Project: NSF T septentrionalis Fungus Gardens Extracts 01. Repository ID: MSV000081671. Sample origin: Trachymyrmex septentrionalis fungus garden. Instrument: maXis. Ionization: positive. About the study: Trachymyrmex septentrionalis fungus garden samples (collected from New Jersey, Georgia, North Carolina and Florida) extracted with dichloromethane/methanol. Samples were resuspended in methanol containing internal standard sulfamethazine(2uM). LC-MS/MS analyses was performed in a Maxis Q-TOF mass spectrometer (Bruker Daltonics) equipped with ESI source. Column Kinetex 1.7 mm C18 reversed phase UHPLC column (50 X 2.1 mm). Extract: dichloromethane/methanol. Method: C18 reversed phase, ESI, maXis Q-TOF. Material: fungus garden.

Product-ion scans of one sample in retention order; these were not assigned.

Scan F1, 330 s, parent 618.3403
{"peaks": [[618.3418, 999], [328.1549, 255], [530.2870, 250], [512.2804, 236], [418.2188, 222], [417.2120, 162], [583.3186, 132], [600.3312, 123], [513.2748, 121], [227.1411, 117], [469.1516, 107], [532.2965, 107], [229.1186, 104], [498.9898, 103], [437.2204, 99], [256.1290, 98], [269.1512, 98], [210.0892, 96], [427.2621, 96], [351.1433, 95], [236.1413, 91], [372.2335, 90], [477.2581, 90], [585.3339, 90], [476.2627, 88], [472.2415, 87], [506.2740, 85], [445.1916, 83], [546.3021, 83], [582.3066, 82], [487.2465, 80], [560.3081, 80], [480.0281, 79], [300.9592, 76], [523.4659, 76], [268.1336, 75]]}

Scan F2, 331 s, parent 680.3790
{"peaks": [[648.3525, 999], [330.1672, 666], [649.3532, 413], [298.1419, 193], [630.3368, 180], [604.3280, 179], [572.2970, 178], [650.3528, 167], [331.1752, 109], [240.1046, 109], [566.3223, 106], [591.3150, 106], [514.2952, 102], [588.3262, 98], [590.3026, 97], [256.1346, 84], [631.3376, 75], [196.1102, 61], [299.1399, 60], [470.2620, 59], [222.0948, 56], [273.1730, 55], [502.2445, 55], [605.3328, 52], [612.3224, 49], [296.1610, 48], [558.2698, 48], [570.3159, 48], [576.3246, 48], [584.3344, 47], [573.2950, 47], [280.1294, 47], [484.2425, 46], [560.2952, 45], [616.3690, 44], [634.3201, 42]]}

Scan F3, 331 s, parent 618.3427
{"peaks": [[618.3377, 999], [326.1704, 225], [512.2841, 197], [419.2190, 168], [390.1810, 156], [584.3773, 150], [515.2006, 142], [329.1726, 133], [549.3312, 129], [491.0259, 128], [583.3219, 126], [264.1401, 124], [327.1778, 123], [452.0950, 123], [600.3181, 119], [500.2765, 109], [276.1540, 108], [387.6565, 107], [373.2049, 104], [582.3264, 102], [414.2692, 100], [343.1350, 99], [400.2059, 99], [457.9846, 97], [476.2426, 97], [330.1857, 96], [580.3386, 95], [301.1610, 94], [616.3599, 94], [468.9783, 93], [473.2672, 93], [510.7308, 93], [550.2142, 93], [227.1273, 92], [527.2960, 92], [601.5673, 92]]}

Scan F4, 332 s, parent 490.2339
{"peaks": [[353.1843, 999], [462.2342, 802], [419.1958, 440], [420.1985, 357], [463.2396, 307], [341.1843, 264], [230.0828, 258], [188.1516, 223], [375.1585, 177], [444.2498, 177], [354.1854, 169], [433.2089, 166], [181.1049, 160], [370.2058, 157], [249.2168, 151], [487.3286, 148], [430.2318, 145], [276.0810, 137], [299.1331, 134], [427.7271, 131], [419.0304, 125], [441.2566, 125], [251.1664, 123], [371.2097, 123], [215.0851, 120], [434.2368, 117], [353.1472, 114], [348.9479, 109], [324.1702, 106], [359.1358, 106], [444.2924, 106], [270.1155, 103], [311.2372, 103], [311.3102, 103], [322.8977, 101], [204.1456, 100]]}

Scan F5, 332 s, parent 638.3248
{"peaks": [[477.2545, 999], [476.2553, 696], [478.2596, 361], [286.1450, 353], [542.2950, 351], [460.0618, 244], [457.2996, 230], [594.2895, 230], [341.0995, 204], [337.1028, 202], [271.1362, 198], [449.9879, 188], [348.2092, 186], [526.7766, 182], [414.7560, 180], [525.3248, 176], [310.2633, 168], [305.9584, 164], [541.3591, 164], [450.2293, 161], [460.2637, 161], [241.0933, 155], [543.2113, 153], [543.8519, 151], [421.1916, 149], [545.2462, 149], [636.3646, 147], [337.2027, 145], [417.1782, 145], [625.2302, 145], [468.9680, 141], [490.2505, 139], [513.0563, 139], [390.9813, 137], [398.2204, 133], [466.9781, 133]]}

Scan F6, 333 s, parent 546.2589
{"peaks": [[546.2598, 999], [462.2382, 419], [529.3027, 317], [413.2513, 247], [483.2967, 184], [484.3097, 102], [544.2358, 90], [236.1498, 83], [417.2154, 79], [459.2628, 64], [460.2618, 63], [465.2896, 62], [357.2138, 60], [291.2058, 57], [214.1406, 57], [295.1070, 55], [463.2419, 55], [501.2516, 55], [403.8745, 54], [516.3735, 52], [277.1719, 50], [403.0187, 50], [411.2344, 50], [253.1572, 50], [293.0328, 48], [450.1988, 48], [466.2973, 48], [497.0706, 48], [326.0467, 48], [251.1879, 47], [279.1403, 47], [537.3439, 47], [246.1593, 47], [258.1362, 46], [354.1678, 45], [235.1466, 45]]}

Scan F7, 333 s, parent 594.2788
{"peaks": [[594.2807, 999], [562.2460, 440], [462.2975, 235], [566.6296, 192], [503.2178, 186], [186.0824, 179], [495.2078, 171], [461.2633, 170], [560.3242, 163], [532.2542, 162], [352.1687, 147], [461.1403, 147], [504.2165, 147], [506.2816, 147], [329.1528, 144], [462.2420, 136], [220.0951, 135], [566.3412, 135], [289.1529, 133], [336.2482, 133], [519.3436, 131], [554.2791, 131], [335.9135, 130], [429.2079, 130], [299.1286, 126], [357.1788, 126], [534.2647, 126], [446.2109, 125], [211.0909, 123], [184.0701, 120], [402.2271, 117], [492.2479, 115], [387.1465, 114], [451.2235, 114], [430.2207, 112], [508.2794, 112]]}

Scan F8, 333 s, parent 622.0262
{"peaks": [[622.0290, 999], [374.0432, 217], [409.0460, 189], [614.7276, 175], [476.2499, 163], [268.1268, 160], [401.0208, 160], [433.0113, 160], [173.0976, 158], [470.9509, 155], [285.1508, 153], [540.0140, 151], [565.2157, 141], [449.0507, 139], [504.3307, 139], [329.1569, 137], [242.9731, 135], [607.0244, 135], [448.2554, 132], [300.0992, 130], [408.2874, 127], [475.2364, 127], [573.8182, 125], [294.1355, 123], [415.9641, 123], [438.2440, 122], [455.1475, 122], [620.2579, 122], [326.1678, 120], [456.7506, 118], [374.9805, 116], [457.9856, 116], [593.3907, 116], [183.1173, 115], [491.0590, 115], [604.3287, 115]]}

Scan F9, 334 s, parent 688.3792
{"peaks": [[688.3796, 999], [630.3618, 166], [374.2859, 134], [268.9900, 116], [533.8588, 113], [612.2245, 112], [484.3372, 111], [685.3401, 105], [581.0349, 103], [396.1276, 99], [518.0335, 99], [463.1931, 94], [239.2414, 93], [187.1032, 92], [507.2122, 92], [309.1394, 91], [525.1256, 91], [553.9578, 91], [628.2645, 89], [304.1953, 87], [534.7734, 87], [623.6523, 86], [587.3243, 85], [534.9077, 84], [261.1525, 81], [361.9552, 81], [358.0516, 79], [406.1281, 79], [435.2148, 78], [466.9755, 78], [494.3257, 78], [527.2906, 78], [594.3671, 78], [627.2637, 78], [347.2291, 77], [513.3732, 76]]}

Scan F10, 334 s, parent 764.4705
{"peaks": [[184.0745, 999], [185.0802, 223], [184.1098, 188], [345.2010, 135], [674.6864, 130], [343.1306, 124], [574.9620, 120], [714.2145, 120], [590.5286, 118], [421.3335, 117], [726.4914, 117], [408.9096, 114], [314.2108, 112], [346.2138, 112], [730.3275, 112], [484.3138, 108], [201.1304, 106], [259.1292, 106], [692.3152, 106], [586.8116, 101], [186.0975, 100], [201.0932, 100], [250.9557, 100], [529.0226, 100], [661.1512, 100], [254.9926, 95], [575.4857, 95], [649.2225, 95], [688.3785, 95], [591.5299, 94], [614.2756, 94], [456.7175, 93], [544.2387, 93], [519.1676, 91], [530.0793, 91], [655.9854, 91]]}

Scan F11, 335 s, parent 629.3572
{"peaks": [[629.3550, 999], [611.3508, 460], [612.3491, 303], [495.2924, 185], [541.3012, 107], [515.2526, 100], [496.3058, 99], [565.3562, 82], [627.3051, 78], [566.3501, 77], [571.3214, 74], [330.2093, 72], [476.2532, 68], [572.2510, 68], [321.0461, 62], [438.2566, 59], [553.3052, 59], [365.9964, 56], [295.1295, 54], [523.2949, 53], [598.4337, 53], [247.0758, 52], [410.1637, 48], [430.0286, 48], [346.1001, 47], [463.2550, 47], [388.2656, 46], [469.0127, 46], [184.0829, 45], [303.1492, 45], [527.2194, 45], [542.3098, 45], [345.2206, 45], [260.1594, 44], [469.2254, 44], [497.1583, 44]]}

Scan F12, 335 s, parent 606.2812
{"peaks": [[606.2783, 999], [476.2563, 296], [574.2526, 254], [545.2818, 195], [546.2800, 141], [562.2885, 134], [263.1095, 114], [451.1696, 103], [383.9954, 102], [365.2048, 96], [403.1900, 96], [574.1335, 96], [537.3013, 95], [518.2584, 92], [197.1287, 91], [219.1430, 89], [423.4863, 89], [604.2984, 88], [326.9276, 84], [399.1187, 83], [351.1498, 82], [494.5561, 82], [504.9171, 81], [381.1385, 79], [478.2539, 76], [510.3611, 76], [243.1344, 74], [258.0881, 74], [471.0633, 74], [201.0386, 72], [318.0417, 72], [544.7617, 71], [184.0876, 70], [483.2503, 68], [445.2389, 67], [472.2806, 66]]}

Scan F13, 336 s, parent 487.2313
{"peaks": [[431.1892, 999], [188.1158, 978], [459.2333, 937], [282.1412, 820], [236.1467, 765], [288.1342, 682], [210.0978, 675], [252.1786, 655], [329.1617, 627], [278.9414, 606], [403.3153, 593], [220.9893, 586], [254.1293, 579], [463.2877, 579], [287.1751, 572], [326.1108, 565], [416.2206, 510], [343.0468, 503], [430.2394, 496], [224.0384, 475], [347.3015, 475], [370.1903, 475], [381.1432, 475], [353.1848, 462], [317.0213, 441], [302.8874, 434], [381.2664, 434], [381.1985, 427], [452.2451, 427], [429.1835, 420], [235.9827, 414], [377.0673, 414], [470.3487, 414], [325.1762, 406], [358.2374, 406], [261.0848, 400]]}

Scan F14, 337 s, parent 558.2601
{"peaks": [[558.2642, 999], [417.2229, 261], [418.2203, 182], [461.1939, 146], [228.0792, 139], [236.1506, 125], [428.1843, 119], [482.6926, 118], [327.1273, 110], [497.2350, 108], [323.0524, 104], [473.6844, 101], [526.2867, 97], [555.3774, 96], [448.2429, 95], [220.0388, 94], [519.2509, 90], [307.9967, 89], [171.1015, 87], [216.1778, 86], [503.2557, 85], [458.2085, 84], [395.6531, 83], [385.2158, 81], [415.2039, 81], [297.0710, 77], [361.1905, 77], [304.8935, 76], [322.1544, 76], [353.9580, 76], [379.1397, 76], [499.2137, 76], [485.2336, 75], [237.1097, 74], [200.1474, 73], [301.1326, 73]]}

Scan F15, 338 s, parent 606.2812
{"peaks": [[606.2767, 999], [476.2582, 246], [604.2800, 169], [297.1426, 119], [485.3856, 102], [485.2288, 100], [575.2701, 89], [272.0174, 84], [477.2643, 83], [486.1763, 82], [559.0327, 81], [351.1129, 74], [332.1248, 72], [545.1999, 72], [205.1216, 71], [604.3676, 70], [453.0231, 63], [578.2914, 62], [269.9724, 61], [272.9279, 61], [587.7843, 61], [417.2093, 59], [499.5887, 59], [511.1197, 57], [409.0121, 57], [523.2583, 57], [237.1142, 56], [451.8134, 55], [461.0178, 55], [188.0881, 54], [351.1664, 54], [587.0078, 51], [370.7850, 51], [536.7962, 51], [257.1042, 50], [321.1355, 50]]}

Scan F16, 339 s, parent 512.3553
{"peaks": [[236.1482, 999], [476.2523, 594], [512.3553, 390], [417.2092, 279], [477.2640, 238], [497.3690, 238], [504.2691, 233], [496.2668, 228], [216.0594, 196], [210.0582, 195], [436.1652, 191], [418.6773, 182], [467.2434, 175], [187.1423, 163], [504.7713, 158], [189.1480, 155], [426.9440, 144], [475.2610, 140], [226.0161, 137], [237.1455, 137], [337.1884, 137], [457.2496, 137], [478.3631, 137], [434.2332, 134], [474.9551, 134], [214.1807, 132], [337.1467, 131], [349.1843, 129], [294.0802, 128], [258.1535, 126], [461.7518, 124], [334.1638, 120], [324.6933, 118], [366.1366, 117], [396.0670, 117], [383.1727, 115]]}

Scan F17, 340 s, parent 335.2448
{"peaks": [[274.1928, 999], [276.1925, 493], [266.2441, 216], [275.1957, 170], [246.0936, 95], [277.1868, 91], [257.1116, 74], [194.0404, 73], [238.2073, 71], [251.1181, 70], [319.1953, 69], [224.1262, 59], [291.0366, 56], [211.0125, 31]]}

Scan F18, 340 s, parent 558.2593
{"peaks": [[476.2556, 999], [477.2606, 260], [501.2381, 111], [417.2123, 101], [558.2606, 93], [499.2325, 84], [395.0117, 57], [414.1985, 57], [505.3457, 47], [262.1766, 46], [529.7225, 44], [454.6950, 44], [401.2086, 42], [525.3517, 40], [344.1930, 40], [420.0890, 39], [550.3233, 37], [357.0529, 34], [489.2460, 33], [502.2570, 33], [399.1974, 33], [184.0982, 32], [184.0753, 30], [236.1526, 30], [422.6945, 30]]}

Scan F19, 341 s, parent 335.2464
{"peaks": [[274.1933, 999], [276.1899, 453], [275.1928, 200], [266.2449, 184], [331.2121, 87], [277.2087, 86], [330.0219, 64], [305.3080, 63], [204.1418, 58], [267.2492, 55], [281.2663, 53], [277.1806, 51], [316.2522, 48], [270.2395, 41], [268.2337, 39], [316.2321, 34]]}

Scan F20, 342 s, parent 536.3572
{"peaks": [[416.1971, 999], [236.1479, 960], [504.3356, 600], [534.2869, 597], [476.2376, 590], [505.2852, 524], [214.1646, 495], [332.1523, 472], [184.0800, 448], [287.7267, 392], [230.1658, 353], [433.2166, 336], [263.1356, 323], [533.2798, 313], [307.1912, 303], [215.1573, 297], [204.9781, 294], [243.1663, 294], [506.2959, 284], [267.2275, 280], [307.0409, 280], [533.3270, 274], [261.0352, 270], [276.9801, 270], [477.2221, 264], [359.1323, 260], [216.1626, 254], [442.3340, 254], [454.2317, 254], [197.0809, 251], [390.6777, 251], [233.1000, 241], [280.8820, 237], [269.1960, 231], [509.2698, 231], [278.0657, 227]]}

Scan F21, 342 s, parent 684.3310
{"peaks": [[334.1212, 999], [336.1192, 337], [590.2681, 226], [520.2270, 215], [487.7853, 173], [409.1704, 166], [586.6078, 166], [550.2811, 162], [608.2815, 160], [369.1074, 154], [475.2235, 143], [354.2048, 131], [335.1245, 129], [611.2847, 128], [427.0697, 127], [473.1282, 125], [486.0793, 123], [430.1562, 120], [352.0656, 119], [598.3077, 119], [521.2348, 117], [579.2676, 113], [648.4116, 111], [654.3997, 111], [586.8277, 109], [479.2876, 107], [591.2560, 107], [487.2686, 106], [232.0985, 104], [588.2607, 103], [604.2930, 103], [495.2773, 102], [394.1737, 100], [428.7084, 100], [623.3279, 100], [657.2653, 98]]}

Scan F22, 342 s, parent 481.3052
{"peaks": [[435.2980, 999], [436.3039, 285], [417.2871, 164], [463.2888, 154], [418.2965, 83], [464.3000, 69], [437.3118, 66], [187.1481, 51], [171.0939, 48], [197.1112, 46], [401.1081, 40], [446.7342, 38], [465.3001, 38], [248.9911, 36], [367.1573, 32], [479.2663, 32], [350.3087, 32], [215.1228, 31], [478.2795, 30]]}

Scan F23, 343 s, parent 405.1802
{"peaks": [[405.1821, 999], [331.1284, 638], [175.0160, 379], [275.0707, 235], [241.2317, 77], [203.0991, 71], [361.1125, 71], [362.1626, 71], [387.1985, 70], [330.2029, 63], [232.0784, 59], [181.0206, 57], [213.0708, 57], [306.1254, 52], [201.0444, 52], [379.1663, 50], [352.2145, 49], [231.0761, 48], [309.0222, 48], [324.0984, 47], [290.0553, 46], [379.0833, 45], [338.1440, 44], [349.1917, 43], [174.1374, 41], [340.1413, 41], [310.0252, 41], [288.9821, 38], [367.1582, 37], [347.0671, 36], [332.1269, 36], [333.1524, 34], [352.9341, 34], [375.0485, 34], [403.1990, 34], [394.1956, 32]]}

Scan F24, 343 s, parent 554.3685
{"peaks": [[236.1495, 999], [504.3316, 718], [505.3280, 160], [237.1525, 130], [435.3035, 122], [209.1323, 111], [522.3340, 111], [406.6612, 109], [331.1967, 105], [409.1700, 105], [378.1304, 102], [204.1165, 95], [249.0585, 93], [321.0396, 92], [492.2521, 88], [287.2126, 80], [363.1680, 80], [313.1027, 76], [475.2873, 72], [501.2564, 67], [256.9380, 66], [206.1020, 65], [340.0714, 65], [280.1182, 63], [503.2469, 63], [183.0262, 62], [233.1342, 62], [332.1317, 62], [355.1852, 62], [338.1666, 61], [442.3450, 59], [494.2120, 59], [490.3208, 58], [422.7145, 57], [348.2690, 57], [391.2094, 56]]}

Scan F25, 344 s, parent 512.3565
{"peaks": [[236.1476, 999], [512.3561, 471], [409.1790, 183], [509.3088, 173], [175.0134, 153], [472.2453, 126], [415.8592, 114], [438.4496, 113], [372.1062, 106], [430.2157, 105], [494.3368, 105], [331.1251, 101], [447.7181, 99], [461.1572, 98], [224.1490, 97], [185.0841, 96], [455.2086, 94], [199.0583, 91], [425.1709, 87], [372.9186, 86], [470.2635, 86], [290.0469, 81], [293.1651, 80], [184.0695, 79], [361.4084, 77], [453.3353, 77], [352.1981, 76], [416.1828, 75], [427.7053, 75], [245.1024, 73], [258.1320, 73], [360.1920, 73], [443.1642, 73], [325.0843, 72], [350.8707, 71], [416.2041, 71]]}

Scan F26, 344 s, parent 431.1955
{"peaks": [[188.1073, 999], [431.1967, 376], [230.0772, 233], [173.0826, 163], [186.0934, 114], [413.1929, 107], [200.1037, 91], [322.0956, 91], [202.0813, 90], [187.1034, 83], [388.1428, 80], [370.1744, 74], [188.0689, 72], [398.1564, 71], [403.2031, 63], [202.1335, 62], [400.1278, 61], [193.1026, 60], [175.0168, 59], [272.1208, 59], [268.2597, 57], [237.1847, 57], [215.1416, 54], [244.1004, 52], [317.1279, 52], [347.1337, 51], [387.1247, 50], [201.1431, 50], [395.2874, 50], [173.1208, 49], [360.9734, 49], [206.0839, 48], [229.1217, 48], [228.1141, 47], [266.0819, 46], [358.1383, 45]]}

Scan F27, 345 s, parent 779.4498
{"peaks": [[393.2655, 999], [184.0740, 383], [394.2611, 329], [409.1708, 226], [542.2186, 189], [229.1471, 180], [431.1934, 160], [514.7411, 157], [409.2083, 149], [543.2305, 147], [259.1042, 137], [722.3427, 132], [306.0331, 131], [443.1352, 131], [399.2175, 126], [397.2129, 120], [501.7399, 120], [560.9423, 118], [512.0905, 114], [666.1089, 114], [673.3436, 114], [215.0802, 110], [649.1263, 110], [344.9189, 107], [391.3105, 107], [519.0742, 104], [387.2006, 103], [418.0384, 103], [510.1401, 103], [327.2130, 101], [464.6920, 101], [575.3730, 101], [352.1443, 100], [380.1583, 100], [626.3140, 99], [613.1605, 96]]}

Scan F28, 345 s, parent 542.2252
{"peaks": [[542.2254, 999], [453.1765, 73], [460.2515, 42], [409.1775, 41], [202.0249, 31], [454.1775, 29], [321.2136, 28], [376.1956, 25], [236.9628, 23], [310.9859, 23], [286.9951, 22], [521.3547, 21], [476.2621, 21], [425.1211, 20], [415.0264, 19], [492.1043, 19], [414.0978, 19], [296.0547, 19], [359.1852, 19], [391.1505, 19], [195.1724, 18], [201.0665, 18], [459.1946, 18], [269.1265, 18], [421.1819, 18], [457.1690, 18], [247.1412, 18], [263.9884, 18], [291.0648, 18], [303.1429, 18], [397.0524, 18], [477.1935, 18], [472.1841, 18], [322.1750, 17], [390.2678, 17], [459.1382, 17]]}

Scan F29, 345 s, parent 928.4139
{"peaks": [[542.2247, 999], [543.2270, 452], [924.0178, 381], [409.1705, 337], [925.0126, 214], [544.2259, 82], [184.0691, 81], [692.2728, 70], [680.3009, 70], [604.5575, 69], [522.2982, 67], [894.2514, 67], [410.1708, 67], [891.3780, 67], [600.2661, 65], [430.1970, 64], [546.2203, 63], [408.3037, 58], [926.4725, 58], [331.1884, 57], [759.1754, 57], [393.0278, 57], [685.3654, 57], [334.9549, 56], [433.1930, 55], [923.0262, 55], [710.7294, 53], [588.7748, 53], [392.2261, 52], [646.3585, 51], [719.7947, 51], [738.3160, 49], [670.2658, 49], [916.9943, 49], [412.9502, 48], [476.2256, 48]]}

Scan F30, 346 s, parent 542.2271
{"peaks": [[542.2258, 999], [453.1761, 58], [460.2647, 46], [184.0748, 34], [409.1735, 31], [454.1793, 25], [299.0161, 24], [472.1960, 23], [225.1191, 20], [295.2034, 20], [472.2484, 20], [425.2137, 20], [522.2620, 19], [363.2383, 19], [412.1470, 19], [461.2581, 18], [294.1405, 18], [206.9583, 18], [317.1712, 17], [412.1239, 17], [266.9753, 17], [178.1213, 17], [303.1082, 17], [256.0462, 16], [423.2023, 16], [334.0886, 16], [391.1300, 16], [499.2162, 16], [478.2547, 15], [467.2313, 15], [277.1254, 15], [429.0828, 15], [530.2061, 14], [272.1314, 14], [476.1696, 14], [441.2744, 14]]}

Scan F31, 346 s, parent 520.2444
{"peaks": [[431.1962, 999], [188.1077, 908], [432.1990, 250], [433.1977, 104], [189.1109, 90], [200.1077, 86], [201.1128, 64], [230.0823, 62], [173.0902, 58], [236.1517, 47], [476.2534, 40], [347.1357, 40], [403.2108, 37], [413.1807, 36], [272.1232, 34], [322.1448, 33], [216.0621, 33]]}

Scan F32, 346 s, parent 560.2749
{"peaks": [[560.2737, 999], [499.2232, 109], [390.1982, 83], [500.2208, 73], [476.2528, 56], [558.2634, 48], [555.2571, 44], [184.0672, 44], [484.2485, 43], [253.9093, 39], [421.2386, 35], [520.1943, 33], [225.0835, 32], [380.1560, 31], [434.9597, 31], [529.2166, 31], [501.2411, 31], [530.2750, 31], [544.2453, 31], [379.1570, 31], [445.0620, 31], [480.1626, 31], [517.2665, 31], [461.1982, 30], [231.1296, 30], [532.2855, 30], [443.1767, 28], [528.2440, 28], [540.3409, 28], [558.3326, 28], [220.0962, 28], [222.1123, 28], [462.2104, 27], [262.1845, 26], [353.0365, 26], [472.1833, 26]]}

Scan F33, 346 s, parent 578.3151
{"peaks": [[578.3229, 999], [476.2538, 549], [477.2509, 242], [255.1115, 217], [303.1147, 202], [576.2653, 141], [511.1667, 135], [459.0294, 120], [478.2604, 115], [319.0877, 111], [188.1061, 103], [506.1877, 98], [275.1107, 96], [441.9801, 92], [431.1918, 88], [332.1170, 83], [459.1894, 83], [504.2864, 83], [258.1342, 81], [533.2819, 80], [300.9828, 78], [219.1543, 76], [246.1527, 76], [244.1276, 72], [494.7152, 72], [331.1186, 71], [418.3202, 71], [273.1843, 70], [351.1295, 69], [512.1753, 69], [576.3146, 69], [263.0833, 68], [353.1764, 66], [496.4706, 66], [571.5384, 66], [408.2297, 66]]}

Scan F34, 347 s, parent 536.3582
{"peaks": [[236.1493, 999], [504.3278, 539], [237.1532, 196], [505.3403, 178], [292.1449, 170], [219.1479, 136], [247.1463, 134], [331.2028, 127], [486.3146, 124], [412.2704, 88], [199.1433, 70], [174.0527, 65], [245.0969, 56], [275.1180, 55], [238.1639, 52], [218.1376, 51], [338.1522, 48], [417.2590, 47], [310.1505, 46], [442.3311, 45], [512.7822, 45], [220.1485, 44], [477.2415, 43], [200.1360, 43], [304.8394, 43], [519.3737, 42], [241.1957, 40], [333.1786, 39], [184.0706, 38], [416.1948, 38], [417.2899, 38], [202.1431, 37], [446.2444, 37], [191.1298, 36], [254.1720, 36], [216.1680, 35]]}

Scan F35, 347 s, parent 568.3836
{"peaks": [[504.3310, 999], [236.1488, 673], [505.3336, 303], [331.1993, 140], [486.3189, 84], [237.1523, 83], [506.3360, 66], [354.1896, 43], [487.3186, 41]]}

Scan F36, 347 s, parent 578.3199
{"peaks": [[578.3207, 999], [476.2531, 900], [456.2378, 268], [477.2592, 259], [303.1052, 252], [576.3169, 241], [576.2815, 217], [511.1696, 202], [174.1052, 163], [233.0930, 159], [396.2074, 157], [331.1066, 154], [335.1717, 143], [517.2242, 137], [528.2454, 135], [395.9287, 130], [417.2112, 130], [202.9741, 129], [524.1500, 125], [478.2859, 122], [219.1499, 119], [341.9072, 119], [517.2612, 118], [460.2108, 117], [396.9139, 115], [220.1483, 108], [227.1525, 108], [371.2082, 106], [242.9121, 104], [489.2805, 104], [430.1707, 103], [428.1929, 102], [487.2129, 102], [286.1351, 96], [447.3174, 96], [312.1473, 95]]}

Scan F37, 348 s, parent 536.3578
{"peaks": [[236.1499, 999], [504.3307, 361], [219.1492, 241], [505.3320, 150], [247.1437, 144], [331.1993, 130], [486.3239, 81], [354.1887, 75], [338.1491, 68], [237.1576, 60], [477.2354, 48], [476.2281, 39], [269.1921, 34], [336.1833, 34], [437.2177, 32], [332.2059, 30]]}

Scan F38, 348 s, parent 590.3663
{"peaks": [[558.2617, 999], [266.1150, 432], [503.2972, 342], [250.1176, 269], [559.2639, 243], [531.2182, 198], [294.1123, 161], [353.1826, 157], [487.2982, 151], [499.2759, 137], [237.1006, 104], [271.1683, 101], [437.2039, 100], [513.2268, 100], [565.5439, 99], [542.8790, 93], [558.3838, 93], [288.9363, 92], [535.2553, 91], [354.1839, 88], [487.1840, 87], [201.1258, 83], [227.0888, 82], [184.0623, 78], [280.1480, 78], [351.2303, 78], [210.0025, 75], [363.0066, 74], [559.4691, 74], [306.0169, 72], [396.6572, 72], [572.8705, 71], [375.9357, 69], [341.1705, 68], [477.2594, 68], [251.1280, 67]]}

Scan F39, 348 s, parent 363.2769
{"peaks": [[266.2485, 999], [267.2541, 142], [241.1175, 135], [201.1606, 117], [212.9379, 100], [251.0845, 92], [183.0779, 91], [257.1824, 81], [332.8259, 77], [250.9308, 76], [198.9483, 74], [361.2302, 73], [214.1517, 72], [247.1124, 72], [343.2045, 64], [317.1377, 58], [329.2036, 48], [299.0754, 36]]}

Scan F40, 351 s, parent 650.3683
{"peaks": [[286.1434, 999], [300.1589, 867], [574.3176, 782], [560.2935, 289], [575.3243, 265], [301.1638, 248], [268.1302, 214], [486.2603, 174], [287.1494, 149], [576.3256, 120], [542.2821, 102], [213.1182, 101], [516.3100, 91], [199.1063, 86], [561.3060, 83], [554.3162, 76], [346.2520, 74], [473.2577, 74], [200.0623, 68], [426.2404, 67], [212.1076, 67], [543.3102, 65], [383.1752, 65], [547.3966, 64], [360.1830, 64], [556.3151, 63], [209.1310, 62], [399.2648, 61], [544.7731, 60], [351.2004, 60], [455.0641, 58], [492.2373, 57], [525.2849, 57], [300.1955, 56], [346.2009, 56], [381.0823, 54]]}
